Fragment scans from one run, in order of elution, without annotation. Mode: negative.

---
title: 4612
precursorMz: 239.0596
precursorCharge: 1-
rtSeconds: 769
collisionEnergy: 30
mzs: [91.021,223.028,224.029]
intensities: [9,100,12]

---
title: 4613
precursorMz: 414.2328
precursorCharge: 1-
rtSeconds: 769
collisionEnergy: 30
mzs: [124.006,414.233]
intensities: [100,16]

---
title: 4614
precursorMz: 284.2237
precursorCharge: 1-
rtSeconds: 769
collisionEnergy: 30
mzs: [74.023,165.990,223.028,240.233,270.054,284.224]
intensities: [100,4,4,6,32,26]

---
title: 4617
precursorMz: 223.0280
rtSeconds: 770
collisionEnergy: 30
mzs: [59.012,93.000,101.023,149.009,223.028]
intensities: [4,1,1,1,100]

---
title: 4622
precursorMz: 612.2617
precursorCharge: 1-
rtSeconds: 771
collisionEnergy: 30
mzs: [116.927,117.928]
intensities: [100,5]

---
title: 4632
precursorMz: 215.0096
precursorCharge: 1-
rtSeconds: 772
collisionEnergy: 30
mzs: [59.012,204.147,215.010]
intensities: [1,1,100]

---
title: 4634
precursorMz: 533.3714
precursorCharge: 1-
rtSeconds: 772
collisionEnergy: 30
mzs: [59.012,85.028,111.043,127.112,153.127,255.233,256.238,257.177,275.187,317.198]
intensities: [100,54,6,6,8,45,16,29,44,8]

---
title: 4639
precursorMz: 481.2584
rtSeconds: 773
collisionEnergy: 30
mzs: [61.987,78.958,152.995,168.042,224.069,253.218,255.233,256.237,283.265,284.268]
intensities: [3,4,4,3,11,18,100,31,17,6]

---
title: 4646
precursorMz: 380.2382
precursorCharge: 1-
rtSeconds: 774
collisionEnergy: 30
mzs: [275.151,276.153,333.230,334.232,335.230]
intensities: [26,11,100,65,13]

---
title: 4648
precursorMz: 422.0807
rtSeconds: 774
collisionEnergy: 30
mzs: [61.987,205.159]
intensities: [100,5]

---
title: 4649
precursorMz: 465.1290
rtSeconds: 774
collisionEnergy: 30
mzs: [61.987,78.958,140.011,196.038,267.270,268.274,403.263,419.051]
intensities: [100,9,11,21,7,2,2,4]

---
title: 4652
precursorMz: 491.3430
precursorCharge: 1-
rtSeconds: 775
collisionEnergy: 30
mzs: [433.264,434.266]
intensities: [100,20]

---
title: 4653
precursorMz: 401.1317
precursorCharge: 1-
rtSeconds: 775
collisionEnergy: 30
mzs: [238.987,251.023,269.035,270.035,287.045]
intensities: [2,9,100,10,5]

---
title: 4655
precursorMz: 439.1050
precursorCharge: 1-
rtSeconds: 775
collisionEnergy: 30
mzs: [61.987,103.039,117.871,140.010,169.071,202.133,269.035,270.035,271.031,312.116]
intensities: [93,35,20,23,19,21,100,26,19,22]

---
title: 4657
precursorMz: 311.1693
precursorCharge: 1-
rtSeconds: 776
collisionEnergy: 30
mzs: [134.046,179.020,197.028,197.118,211.134,237.991,246.941,282.307,293.213,311.170]
intensities: [9,1,1,1,1,2,1,1,3,100]

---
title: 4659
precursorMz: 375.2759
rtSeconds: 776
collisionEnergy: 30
mzs: [50.241,61.626,63.223,69.996,80.620,102.173,225.267,363.252]
intensities: [61,70,67,69,73,87,100,99]

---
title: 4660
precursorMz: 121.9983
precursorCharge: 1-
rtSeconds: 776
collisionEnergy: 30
mzs: [65.997,66.033,68.013,89.085,94.028,94.979,95.012,95.024,99.853,121.999]
intensities: [23,5,3,2,100,4,28,4,2,18]

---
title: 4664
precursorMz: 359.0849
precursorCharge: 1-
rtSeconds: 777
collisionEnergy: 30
mzs: [94.979,208.976,210.956,226.987,227.987,244.997,251.024,269.035,270.036,323.206]
intensities: [6,14,3,100,10,5,6,77,9,7]

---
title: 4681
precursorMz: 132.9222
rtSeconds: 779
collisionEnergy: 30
mzs: [71.012,90.008,99.924,107.035,115.002,115.919,116.920,132.921]
intensities: [4,7,3,7,4,100,8,12]

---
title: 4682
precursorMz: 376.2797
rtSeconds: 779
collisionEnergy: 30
mzs: [66.064,82.952,97.116,281.754,345.857]
intensities: [77,100,74,86,90]

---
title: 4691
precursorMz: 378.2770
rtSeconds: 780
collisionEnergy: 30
mzs: [275.151,333.230]
intensities: [25,100]

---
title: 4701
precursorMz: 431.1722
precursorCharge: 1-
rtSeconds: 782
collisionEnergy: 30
mzs: [61.987,101.070,115.919,116.927,127.050,145.061,152.995,177.902,178.910,413.186]
intensities: [16,12,16,13,71,100,20,57,84,14]

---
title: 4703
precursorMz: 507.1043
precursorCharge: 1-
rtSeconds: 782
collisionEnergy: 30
mzs: [103.038,152.994,279.234,280.236,281.250,282.253,329.003,347.012,461.099,462.101]
intensities: [3,9,100,3,11,3,9,6,80,16]

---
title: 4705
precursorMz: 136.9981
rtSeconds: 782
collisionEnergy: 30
mzs: [65.997,80.964,93.033,93.044,94.028,99.924,109.003]
intensities: [11,6,88,15,7,14,100]

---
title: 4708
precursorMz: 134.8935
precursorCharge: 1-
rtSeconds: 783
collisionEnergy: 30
mzs: [92.024,99.924,134.894]
intensities: [4,1,100]

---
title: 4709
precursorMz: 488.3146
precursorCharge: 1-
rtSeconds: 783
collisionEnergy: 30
mzs: [112.050,130.061,164.071,221.093,226.218,234.125,322.251,340.262,444.325,488.315]
intensities: [11,100,61,16,28,56,47,44,24,56]

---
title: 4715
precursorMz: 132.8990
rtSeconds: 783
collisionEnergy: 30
mzs: [71.012,90.008,97.930,107.035,115.003,115.919,116.920,132.899]
intensities: [4,7,2,6,5,100,8,94]

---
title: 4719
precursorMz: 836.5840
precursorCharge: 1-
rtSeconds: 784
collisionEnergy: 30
mzs: [59.012,78.958,152.994,229.196,283.243,284.245,327.234,328.237,448.322,466.331]
intensities: [7,7,6,14,67,6,100,11,14,54]

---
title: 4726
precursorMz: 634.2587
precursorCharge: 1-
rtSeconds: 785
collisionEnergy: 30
mzs: [134.893,135.894]
intensities: [100,5]

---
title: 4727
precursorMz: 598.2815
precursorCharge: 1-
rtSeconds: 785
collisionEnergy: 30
mzs: [99.924,102.955,103.039,115.920,116.927,117.927,152.995,322.051,462.243,490.240]
intensities: [4,5,11,11,100,5,5,5,5,5]

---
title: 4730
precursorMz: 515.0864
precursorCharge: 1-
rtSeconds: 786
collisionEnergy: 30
mzs: [68.994,112.984,239.242,347.012,348.014,383.123,461.101,469.215]
intensities: [17,69,3,100,7,6,13,4]

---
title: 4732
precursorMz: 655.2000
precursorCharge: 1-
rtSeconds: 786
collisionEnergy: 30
mzs: [78.957,115.919,116.927,152.995,172.954,179.891,180.900,196.894,235.919,236.926]
intensities: [69,53,37,95,28,77,51,100,50,95]

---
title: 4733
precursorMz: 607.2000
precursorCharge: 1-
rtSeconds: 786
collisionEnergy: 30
mzs: [78.958,115.919,116.927,152.995,172.954,179.891,180.900,196.894,235.919,236.926]
intensities: [50,52,47,70,32,45,34,66,37,100]

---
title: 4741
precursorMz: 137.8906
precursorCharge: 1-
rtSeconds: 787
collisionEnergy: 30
mzs: [65.997,93.033,94.029,94.037,95.024,99.924,109.003,110.007,123.031,137.891]
intensities: [10,51,10,6,4,12,60,5,5,100]

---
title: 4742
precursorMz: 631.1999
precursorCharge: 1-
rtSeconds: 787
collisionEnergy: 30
mzs: [78.958,115.920,116.927,152.995,172.954,179.891,180.900,196.894,235.918,236.927]
intensities: [58,55,45,92,34,60,40,81,46,100]

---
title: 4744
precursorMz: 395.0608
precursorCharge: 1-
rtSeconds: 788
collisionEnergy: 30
mzs: [61.987,152.995,269.035,277.181,311.170,313.164,349.009,369.332]
intensities: [100,5,5,5,9,4,10,5]

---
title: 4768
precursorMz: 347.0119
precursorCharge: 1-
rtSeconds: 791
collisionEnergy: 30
mzs: [64.960,98.070,105.990,109.049,214.914,329.000,334.978,347.012]
intensities: [2,2,2,2,36,22,5,100]

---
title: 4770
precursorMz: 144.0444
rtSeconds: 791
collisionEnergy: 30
mzs: [74.023,99.924,100.076,100.925,100.932,101.923,101.929,115.919,116.927,144.045]
intensities: [4,11,4,9,5,22,4,100,4,41]

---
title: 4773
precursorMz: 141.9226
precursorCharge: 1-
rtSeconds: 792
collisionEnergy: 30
mzs: [99.924,100.925,109.933,141.923]
intensities: [100,8,13,12]

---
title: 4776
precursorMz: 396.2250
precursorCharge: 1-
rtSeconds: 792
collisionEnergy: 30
mzs: [61.987,78.958,152.995,248.788,311.170,313.163,367.788,384.986]
intensities: [100,5,5,3,7,3,4,3]

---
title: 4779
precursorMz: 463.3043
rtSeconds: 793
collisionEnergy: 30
mzs: [61.987,78.958,140.011,196.038,197.042,265.255,266.258,267.270,401.246,463.304]
intensities: [100,30,38,70,5,15,6,9,4,19]

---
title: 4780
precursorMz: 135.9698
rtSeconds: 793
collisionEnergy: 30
mzs: [65.997,80.964,92.024,92.049,93.033,93.044,99.924,108.044,109.003,135.970]
intensities: [9,10,43,7,60,10,19,6,65,100]

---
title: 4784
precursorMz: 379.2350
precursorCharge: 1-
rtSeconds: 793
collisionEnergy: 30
mzs: [275.151,276.154,333.230,334.231]
intensities: [23,2,100,14]

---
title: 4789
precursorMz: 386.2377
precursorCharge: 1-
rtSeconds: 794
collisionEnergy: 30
mzs: [79.956,106.979,115.919,386.238]
intensities: [1,1,1,100]

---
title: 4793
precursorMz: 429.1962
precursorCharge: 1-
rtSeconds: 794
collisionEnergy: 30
mzs: [100.932,115.919,116.920,116.927,172.954]
intensities: [4,100,5,5,6]

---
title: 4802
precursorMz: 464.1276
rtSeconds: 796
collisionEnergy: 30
mzs: [61.987,78.958,140.011,196.038,197.041,267.270,403.263,419.054]
intensities: [100,10,13,26,3,8,3,2]

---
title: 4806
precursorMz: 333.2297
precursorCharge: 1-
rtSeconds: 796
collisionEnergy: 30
mzs: [275.151,276.153,333.230]
intensities: [100,10,94]

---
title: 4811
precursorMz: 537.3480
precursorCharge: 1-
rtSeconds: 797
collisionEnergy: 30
mzs: [61.986,78.957,116.927,146.108,152.995,251.202,333.717,433.265,434.266,478.330]
intensities: [3,5,6,2,5,3,3,100,19,13]

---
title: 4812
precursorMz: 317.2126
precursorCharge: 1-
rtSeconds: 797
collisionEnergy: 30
mzs: [59.012,87.007,291.151,317.212]
intensities: [35,100,23,36]

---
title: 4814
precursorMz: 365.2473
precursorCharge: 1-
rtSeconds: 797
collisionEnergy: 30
mzs: [50.482,92.670,92.676,157.262,183.238,192.080,196.336,300.999]
intensities: [23,100,44,29,30,25,33,27]

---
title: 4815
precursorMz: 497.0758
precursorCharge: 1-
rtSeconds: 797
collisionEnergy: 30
mzs: [78.957,115.920,140.010,141.102,152.995,274.882,409.235,438.266,461.099,462.100]
intensities: [18,50,5,6,100,22,7,10,92,22]

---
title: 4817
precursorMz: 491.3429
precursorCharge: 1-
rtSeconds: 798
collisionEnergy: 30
mzs: [433.264,434.266]
intensities: [100,19]

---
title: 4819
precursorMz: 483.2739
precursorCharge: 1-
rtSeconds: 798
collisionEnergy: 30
mzs: [61.987,78.958,80.915,152.995,255.234,256.237,483.271]
intensities: [2,3,3,10,100,10,2]

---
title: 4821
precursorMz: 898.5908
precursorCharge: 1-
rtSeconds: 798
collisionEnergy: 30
mzs: [396.324,566.431,794.542,795.545,806.542,824.553,825.556,836.554,854.564,855.569]
intensities: [27,40,67,15,18,100,22,12,51,14]

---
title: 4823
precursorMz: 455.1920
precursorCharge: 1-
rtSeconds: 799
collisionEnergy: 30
mzs: [99.924,115.919,125.927,155.951,391.235,392.237,409.246,410.248,412.192,455.193]
intensities: [29,31,4,8,42,5,30,4,8,100]

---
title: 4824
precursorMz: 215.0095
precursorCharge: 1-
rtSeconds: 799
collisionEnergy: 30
mzs: [59.012,111.953,130.086,215.010]
intensities: [2,1,1,100]

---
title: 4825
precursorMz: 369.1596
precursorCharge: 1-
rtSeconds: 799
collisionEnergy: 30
mzs: [99.924,115.919,173.077,177.091,179.107,189.233,212.783]
intensities: [41,100,26,40,32,24,24]

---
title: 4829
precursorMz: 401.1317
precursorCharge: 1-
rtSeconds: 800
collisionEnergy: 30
mzs: [238.987,251.024,269.035,270.035,287.045]
intensities: [3,9,100,10,5]

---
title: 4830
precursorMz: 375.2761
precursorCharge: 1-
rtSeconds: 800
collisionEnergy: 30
mzs: [92.674,111.121,169.513]
intensities: [100,27,26]

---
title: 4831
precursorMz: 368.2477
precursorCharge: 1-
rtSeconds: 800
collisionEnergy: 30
mzs: [61.987,80.964,99.924,115.919,149.096,155.117,184.209,205.159,283.249,357.138]
intensities: [23,25,29,100,24,27,24,28,26,48]

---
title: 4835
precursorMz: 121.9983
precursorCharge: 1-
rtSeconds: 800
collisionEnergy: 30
mzs: [61.987,65.997,66.033,67.000,76.969,93.033,94.029,94.979,95.013,121.999]
intensities: [4,55,10,5,3,5,100,13,30,27]

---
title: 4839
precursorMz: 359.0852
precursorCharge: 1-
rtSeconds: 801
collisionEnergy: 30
mzs: [208.976,210.955,226.987,227.987,244.997,251.024,269.035,270.035,287.046,323.206]
intensities: [14,7,100,9,5,7,79,10,4,3]

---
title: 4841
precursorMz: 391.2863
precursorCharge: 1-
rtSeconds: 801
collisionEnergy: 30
mzs: [255.233,345.281,365.307,391.287]
intensities: [1,1,1,100]

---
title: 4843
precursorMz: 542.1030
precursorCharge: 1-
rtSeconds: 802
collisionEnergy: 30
mzs: [61.987,224.070,255.233,256.237,257.240,274.882,276.879,390.968,481.313]
intensities: [100,5,31,50,7,2,4,2,6]

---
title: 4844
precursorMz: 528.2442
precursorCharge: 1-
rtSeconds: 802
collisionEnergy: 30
mzs: [61.987,70.028,148.007,195.048,200.859,255.233,379.229,391.236,413.217,414.221]
intensities: [11,11,39,10,46,18,36,11,100,16]

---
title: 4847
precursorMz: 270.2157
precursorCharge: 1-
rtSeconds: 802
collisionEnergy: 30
mzs: [55.963,59.012,99.010,225.222,241.160,241.218,252.025,254.097,255.100,270.217]
intensities: [4,21,5,27,9,9,5,29,6,100]

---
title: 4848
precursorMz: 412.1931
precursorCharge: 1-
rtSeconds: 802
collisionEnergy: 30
mzs: [61.987,80.915,99.924,115.919,116.927,155.951,156.951,205.159,255.233,412.192]
intensities: [3,4,54,11,9,100,4,8,10,33]

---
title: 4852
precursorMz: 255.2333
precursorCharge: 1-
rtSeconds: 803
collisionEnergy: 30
mzs: [255.177,255.190,255.233,255.289]
intensities: [1,1,100,1]

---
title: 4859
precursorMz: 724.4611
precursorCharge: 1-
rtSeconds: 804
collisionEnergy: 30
mzs: [99.924,115.919,116.927,157.967,255.233,355.158,358.183,391.286,392.290,651.433]
intensities: [54,13,13,14,100,9,14,55,28,22]

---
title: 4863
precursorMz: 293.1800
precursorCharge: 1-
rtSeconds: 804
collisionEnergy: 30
mzs: [96.959,221.154,236.105,293.180]
intensities: [21,1,1,100]

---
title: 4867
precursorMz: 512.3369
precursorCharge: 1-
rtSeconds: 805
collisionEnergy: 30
mzs: [56.928,74.023,78.958,140.011,200.140,240.233,297.256,451.285,468.346,512.337]
intensities: [5,4,25,78,3,4,3,13,7,100]

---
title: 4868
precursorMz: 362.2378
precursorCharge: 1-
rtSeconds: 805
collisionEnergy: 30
mzs: [74.023,79.955,106.980,124.006,362.238]
intensities: [2,1,1,1,100]

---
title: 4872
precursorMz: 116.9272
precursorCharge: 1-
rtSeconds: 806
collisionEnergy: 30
mzs: [73.028,99.924,100.924,116.927]
intensities: [1,15,1,100]

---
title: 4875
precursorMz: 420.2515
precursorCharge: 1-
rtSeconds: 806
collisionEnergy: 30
mzs: [80.964,374.246,375.249]
intensities: [22,100,13]

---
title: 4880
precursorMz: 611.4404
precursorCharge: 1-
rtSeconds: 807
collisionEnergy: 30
mzs: [130.086,152.995,253.218,279.234,280.238,283.240,388.968,450.263,567.414,568.417]
intensities: [25,10,42,24,12,67,15,16,100,15]

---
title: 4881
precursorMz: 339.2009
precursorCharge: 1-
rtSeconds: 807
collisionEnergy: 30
mzs: [74.023,76.027,130.086,163.112,183.011,197.026,209.154,321.208,321.246,339.201]
intensities: [5,1,4,7,2,1,2,1,1,100]

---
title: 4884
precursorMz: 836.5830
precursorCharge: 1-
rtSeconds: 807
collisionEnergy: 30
mzs: [78.958,152.995,229.196,283.244,283.266,327.234,328.237,448.321,462.302,466.331]
intensities: [13,18,14,61,18,100,8,16,8,54]

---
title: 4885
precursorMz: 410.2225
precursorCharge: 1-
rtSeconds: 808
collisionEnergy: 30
mzs: [78.958,152.995,153.998,171.005,374.246,391.236,392.238]
intensities: [15,100,7,4,6,33,16]

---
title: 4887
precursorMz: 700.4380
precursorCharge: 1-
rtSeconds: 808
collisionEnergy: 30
mzs: [61.987,78.957,152.995,255.233,279.233,281.250,283.265,284.268,325.185,326.188]
intensities: [7,8,16,27,8,6,21,3,100,10]

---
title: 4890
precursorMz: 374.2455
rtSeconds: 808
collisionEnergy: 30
mzs: [374.246,374.344]
intensities: [100,1]

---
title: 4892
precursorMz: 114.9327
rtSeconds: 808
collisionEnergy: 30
mzs: [97.930,99.924,114.933]
intensities: [14,61,100]

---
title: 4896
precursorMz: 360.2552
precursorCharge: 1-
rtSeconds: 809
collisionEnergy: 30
mzs: [72.044,74.023,360.256]
intensities: [6,100,9]

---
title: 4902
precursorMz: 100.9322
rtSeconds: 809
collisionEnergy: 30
mzs: [57.033,59.012,71.012,73.028,100.932]
intensities: [31,25,10,45,100]

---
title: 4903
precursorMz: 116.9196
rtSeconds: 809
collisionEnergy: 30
mzs: [99.924,100.925]
intensities: [100,9]

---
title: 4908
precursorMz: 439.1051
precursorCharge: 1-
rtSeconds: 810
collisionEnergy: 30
mzs: [78.958,140.011,152.995,196.038,198.041,269.035,270.035,271.032,377.247,378.251]
intensities: [66,100,9,8,4,85,39,19,44,20]

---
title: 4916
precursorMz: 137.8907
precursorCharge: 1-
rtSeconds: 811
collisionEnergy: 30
mzs: [65.997,77.964,93.033,94.028,94.036,99.924,109.003,110.006,111.019,137.891]
intensities: [8,6,25,6,3,13,42,3,5,100]

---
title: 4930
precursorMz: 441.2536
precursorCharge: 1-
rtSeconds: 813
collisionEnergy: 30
mzs: [96.959,110.071,122.974,154.061,271.032,304.237,441.254]
intensities: [9,4,1,5,1,1,100]

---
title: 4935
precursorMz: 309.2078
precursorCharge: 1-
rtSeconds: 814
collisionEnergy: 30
mzs: [83.012,165.128,171.102,209.118,211.132,221.155,247.207,265.217,291.197,309.208]
intensities: [10,14,7,55,8,8,16,10,74,100]

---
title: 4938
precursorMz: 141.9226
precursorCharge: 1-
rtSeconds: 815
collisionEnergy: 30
mzs: [99.924,100.925,109.933,141.923]
intensities: [100,8,17,12]

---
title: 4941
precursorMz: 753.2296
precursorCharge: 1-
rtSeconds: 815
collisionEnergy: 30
mzs: [78.958,179.891,255.233,256.237,369.057,370.059,584.300,651.289,705.210,753.229]
intensities: [46,14,28,15,100,18,18,38,21,50]

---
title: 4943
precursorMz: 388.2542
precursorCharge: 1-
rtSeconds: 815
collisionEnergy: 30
mzs: [79.956,132.995,388.254]
intensities: [1,1,100]

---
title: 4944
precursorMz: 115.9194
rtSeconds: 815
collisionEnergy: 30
mzs: [73.028,99.924,100.924,115.919]
intensities: [1,33,1,100]

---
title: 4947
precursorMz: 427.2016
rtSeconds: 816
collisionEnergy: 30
mzs: [98.938,113.925,114.933,170.959]
intensities: [4,100,6,5]

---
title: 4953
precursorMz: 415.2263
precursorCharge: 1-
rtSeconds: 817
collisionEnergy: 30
mzs: [152.995,279.234,280.237]
intensities: [11,100,10]

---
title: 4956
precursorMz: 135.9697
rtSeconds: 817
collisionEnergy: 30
mzs: [65.997,80.963,92.024,92.049,93.033,93.038,99.924,100.924,109.003,135.970]
intensities: [2,8,12,3,16,2,17,2,22,100]

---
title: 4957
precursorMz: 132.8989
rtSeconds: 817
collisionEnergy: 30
mzs: [90.008,97.930,99.924,107.035,115.919,116.920,132.899]
intensities: [3,2,2,2,77,6,100]

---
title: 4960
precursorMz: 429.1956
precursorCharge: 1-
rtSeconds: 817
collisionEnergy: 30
mzs: [99.924,100.932,115.919,116.919,116.927,172.954]
intensities: [2,27,100,6,7,7]

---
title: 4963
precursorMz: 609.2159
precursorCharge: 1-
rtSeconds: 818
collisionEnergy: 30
mzs: [78.957,115.919,116.927,152.995,172.954,179.891,180.899,196.894,235.919,236.927]
intensities: [67,85,54,100,38,48,37,55,46,82]

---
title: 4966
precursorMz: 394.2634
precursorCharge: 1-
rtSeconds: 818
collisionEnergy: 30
mzs: [61.987,78.957,132.011,152.994,255.939,304.266,348.012,349.009,394.265]
intensities: [100,9,3,2,2,18,7,9,2]

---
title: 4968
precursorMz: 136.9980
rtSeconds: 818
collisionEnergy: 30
mzs: [93.033,99.924,109.003]
intensities: [72,38,100]

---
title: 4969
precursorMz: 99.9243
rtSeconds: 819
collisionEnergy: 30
mzs: [57.033,59.012,71.012,73.028,99.924]
intensities: [3,3,3,4,100]

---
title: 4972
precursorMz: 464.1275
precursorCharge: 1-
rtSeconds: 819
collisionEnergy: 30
mzs: [61.987,78.958,140.011,196.037,267.270,419.051]
intensities: [100,4,5,7,2,3]

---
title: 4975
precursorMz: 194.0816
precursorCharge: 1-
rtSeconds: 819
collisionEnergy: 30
mzs: [66.033,115.919,125.928,130.991,134.036,136.998,149.060,176.895,178.027,194.082]
intensities: [2,2,2,2,6,2,2,11,9,100]

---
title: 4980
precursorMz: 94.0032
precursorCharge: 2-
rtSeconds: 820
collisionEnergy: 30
mzs: [50.002,64.005,65.013,65.997,66.016,66.033,68.013,76.969,79.956,94.003]
intensities: [11,8,100,29,11,10,43,86,9,75]

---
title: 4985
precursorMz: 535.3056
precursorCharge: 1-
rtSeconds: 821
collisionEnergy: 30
mzs: [152.995,307.265,308.269]
intensities: [11,100,11]

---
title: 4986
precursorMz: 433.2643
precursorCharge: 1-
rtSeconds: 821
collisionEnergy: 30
mzs: [88.039,124.006,152.995,255.019,269.034,285.076,372.716,415.324,433.264]
intensities: [1,1,1,1,1,1,1,1,100]

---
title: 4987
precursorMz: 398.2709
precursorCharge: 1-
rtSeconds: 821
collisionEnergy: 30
mzs: [88.039,267.055,398.272]
intensities: [100,6,3]

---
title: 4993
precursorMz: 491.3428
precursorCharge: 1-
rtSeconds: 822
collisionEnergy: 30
mzs: [433.264,434.266]
intensities: [100,19]

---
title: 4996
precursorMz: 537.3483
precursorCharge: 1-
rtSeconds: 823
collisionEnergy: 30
mzs: [152.995,433.264,434.265]
intensities: [2,100,16]

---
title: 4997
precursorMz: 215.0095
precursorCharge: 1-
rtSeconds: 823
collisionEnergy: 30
mzs: [59.012,215.010]
intensities: [1,100]

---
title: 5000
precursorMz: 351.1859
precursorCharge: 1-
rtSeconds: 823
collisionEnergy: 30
mzs: [88.039,147.084,191.069,307.123,308.124,335.154,336.157]
intensities: [56,19,12,96,14,100,12]

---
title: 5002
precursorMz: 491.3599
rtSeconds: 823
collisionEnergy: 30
mzs: [433.264,434.266]
intensities: [100,18]

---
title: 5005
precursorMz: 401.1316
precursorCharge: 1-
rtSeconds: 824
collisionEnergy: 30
mzs: [238.987,251.024,269.035,270.035,287.045]
intensities: [2,9,100,11,4]

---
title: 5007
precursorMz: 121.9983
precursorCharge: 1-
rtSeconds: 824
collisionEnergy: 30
mzs: [65.997,66.033,67.000,67.028,68.012,81.002,94.028,94.979,95.013,121.999]
intensities: [57,5,3,3,3,3,100,14,44,34]

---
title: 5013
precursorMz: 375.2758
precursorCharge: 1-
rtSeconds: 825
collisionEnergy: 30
mzs: [88.039,108.911,118.985,131.878,221.060,291.092,328.172,359.154]
intensities: [100,9,10,11,10,43,11,41]

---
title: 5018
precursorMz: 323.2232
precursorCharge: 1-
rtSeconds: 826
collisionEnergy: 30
mzs: [261.223,305.213,306.217,323.223]
intensities: [5,100,11,15]

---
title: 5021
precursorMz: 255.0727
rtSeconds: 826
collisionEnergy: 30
mzs: [255.191,255.203,255.233]
intensities: [1,1,100]

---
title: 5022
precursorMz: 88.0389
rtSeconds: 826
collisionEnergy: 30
mzs: [59.012,71.012,88.039]
intensities: [3,2,100]

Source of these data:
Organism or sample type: Mus musculus
Mass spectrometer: Thermo Q Exactive Orbitrap
Preparation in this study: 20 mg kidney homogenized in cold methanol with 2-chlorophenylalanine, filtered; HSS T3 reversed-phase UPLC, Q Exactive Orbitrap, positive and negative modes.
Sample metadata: time: day 21 after surgery; material: kidney; strain: C57BL/6; method: negative mode; treatment: unilateral ischemia-reperfusion (UIR)
Study: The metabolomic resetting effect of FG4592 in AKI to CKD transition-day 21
